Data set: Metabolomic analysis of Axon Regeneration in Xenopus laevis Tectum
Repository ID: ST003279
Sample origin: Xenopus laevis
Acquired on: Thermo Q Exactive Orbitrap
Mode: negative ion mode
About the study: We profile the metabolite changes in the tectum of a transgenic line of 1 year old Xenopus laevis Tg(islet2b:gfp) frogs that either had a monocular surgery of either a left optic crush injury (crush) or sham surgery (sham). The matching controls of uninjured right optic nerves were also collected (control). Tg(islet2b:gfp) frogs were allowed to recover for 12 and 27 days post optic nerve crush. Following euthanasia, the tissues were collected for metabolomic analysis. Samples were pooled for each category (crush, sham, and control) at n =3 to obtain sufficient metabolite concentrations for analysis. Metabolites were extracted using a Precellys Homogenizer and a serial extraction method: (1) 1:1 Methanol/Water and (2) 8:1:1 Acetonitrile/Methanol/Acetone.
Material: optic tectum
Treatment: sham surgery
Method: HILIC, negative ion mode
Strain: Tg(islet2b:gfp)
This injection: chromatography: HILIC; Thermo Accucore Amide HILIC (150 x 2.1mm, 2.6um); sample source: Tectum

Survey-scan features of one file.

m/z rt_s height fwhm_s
87.7251 520 1.3e3 18
452.9235 520 1.3e3 15
102.9556 521 1.4e4 4
87.7236 525 1.5e3 15
164.8354 526 2.4e4 4
80.9736 526 2.0e4 3
208.0643 526 1.3e4 4
158.9777 526 5.1e3 4
332.9223 526 1.6e3 16
789.5308 528 1.9e3 5
172.0873 531 2.6e4 3
132.8668 531 1.5e4 5
180.9724 533 2.2e4 3
208.0643 533 1.9e4 8
92.0058 533 1.6e4 6
190.9279 533 9.9e3 4
128.9585 533 9.0e3 5
210.0614 533 6.4e3 6
235.0836 533 4.2e3 8
136.8621 533 3.2e3 7
137.0082 533 3.1e3 9
107.9926 533 2.9e3 5
105.9593 533 2.6e3 5
118.9297 533 1.9e3 5
172.9406 533 1.9e3 5
159.8444 533 1.3e3 5
87.7256 534 1.6e3 10
242.9436 534 1.6e3 5
134.8639 535 7.4e3 6
196.9465 535 2.6e3 8
264.9347 535 2.0e3 7
130.9564 535 1.5e3 5
286.0814 535 1.4e3 4
240.9288 535 1.4e3 4
180.9724 536 2.2e4 4
248.9606 536 1.1e4 7
218.0933 536 4.1e3 8
87.7241 536 1.8e3 9
228.9028 536 1.6e3 10
170.8325 536 1.5e3 5
87.7252 537 1.4e3 19
87.7268 540 1.4e3 29
180.9725 541 2.2e4 4
248.9606 541 1.2e4 4
226.9658 541 6.3e3 4
316.9481 541 4.5e3 13
235.0836 541 4.2e3 4
158.9778 542 1.9e4 4
132.8669 542 1.7e4 3
170.8701 542 1.3e4 3
134.8639 542 1.1e4 3
134.8651 542 7.5e3 3
174.9554 542 6.9e3 3
170.9435 542 6.7e3 4
210.0614 542 6.3e3 4
127.0003 542 4.2e3 5
294.9537 542 2.5e3 12
87.7264 543 1.5e3 14
789.5143 543 1.4e3 19
789.5255 546 1.4e3 18
789.5576 549 1.7e3 12
87.7288 549 1.4e3 16
82.9707 550 1.7e4 10
87.7275 550 1.3e3 24
91.8758 550 1.2e3 44
164.8354 551 2.9e4 6
172.0874 551 2.8e4 6
180.9725 551 2.3e4 6
208.0644 551 1.6e4 6
132.8669 551 1.2e4 5
248.9606 551 1.0e4 6
128.9586 551 8.9e3 6
226.9659 551 8.3e3 6
208.9343 551 6.7e3 4
174.9555 551 6.5e3 8
127.0003 551 6.3e3 7
148.9489 551 5.0e3 6
159.9786 551 3.6e3 6
136.8621 551 3.4e3 6
194.9882 551 2.5e3 6
150.9461 551 2.3e3 13
384.9359 551 1.8e3 9
174.9908 551 1.3e3 5
118.9297 552 1.5e3 4
164.9266 553 1.4e3 12
164.9468 553 1.4e3 13
87.7269 558 1.4e3 26
158.9778 560 2.7e4 3
132.8669 560 1.3e4 3
208.9343 560 6.8e3 15
127.0003 560 6.8e3 3
174.9555 560 6.3e3 6
136.8620 560 3.7e3 9
240.9816 560 2.5e3 13
130.9826 560 2.0e3 14
789.5424 560 1.8e3 26
262.9764 560 1.7e3 14
227.9667 560 1.1e3 13
189.9311 563 3.2e3 12
87.7280 563 1.6e3 15
